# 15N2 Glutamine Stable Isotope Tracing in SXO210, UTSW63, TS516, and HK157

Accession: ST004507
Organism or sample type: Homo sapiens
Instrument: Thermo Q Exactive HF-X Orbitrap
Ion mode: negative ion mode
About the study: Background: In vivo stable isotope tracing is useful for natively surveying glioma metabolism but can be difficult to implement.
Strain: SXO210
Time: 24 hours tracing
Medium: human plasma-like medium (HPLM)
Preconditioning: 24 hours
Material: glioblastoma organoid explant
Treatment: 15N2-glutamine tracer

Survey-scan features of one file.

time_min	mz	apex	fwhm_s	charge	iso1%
2.36	105.019	8.2e4	11	-	-
2.38	454.317	1.1e5	8	-	-
2.38	130.931	9.3e4	22	-	-
2.38	328.155	8.0e4	9	-	-
2.40	167.037	1.2e5	37	-	-
2.40	524.299	1.0e5	15	-	-
2.40	354.994	1.0e5	8	-	-
2.40	122.967	9.9e4	5	-	-
2.40	240.059	8.8e4	26	-	-
2.40	202.975	8.3e4	31	-	-
2.40	151.040	8.1e4	13	-	-
2.40	124.003	6.9e4	26	-	-
2.40	715.577	6.8e4	8	-	-
2.40	450.359	6.5e4	9	-	-
2.42	172.998	1.5e5	33	-	-
2.42	182.931	1.3e5	14	-	-
2.42	343.995	1.2e5	40	-	-
2.42	164.895	1.0e5	30	-	-
2.42	226.108	9.5e4	11	-	-
2.42	131.090	9.4e4	15	-	-
2.44	352.997	1.3e5	32	-	-
2.44	90.042	7.9e4	9	-	-
2.44	137.944	7.4e4	8	-	-
2.46	179.014	7.7e4	10	-	-
2.46	262.976	5.9e4	11	-	-
2.47	83.025	3.6e5	7	-	-
2.47	374.044	1.1e5	87	-	-
2.47	109.041	8.9e4	10	-	-
2.47	158.970	8.2e4	29	-	-
2.47	227.004	7.3e4	11	-	-
2.47	101.042	6.9e4	24	-	-
2.47	303.233	6.8e4	9	-	-
2.49	173.995	8.8e4	11	-	-
2.49	185.112	8.4e4	18	-	-
2.51	196.900	9.5e4	22	-	-
2.51	93.018	8.7e4	22	-	-
2.51	244.982	7.7e4	38	-	-
2.51	228.932	7.4e4	11	-	-
2.51	119.947	7.3e4	11	-	-
2.51	124.004	7.3e4	9	-	-
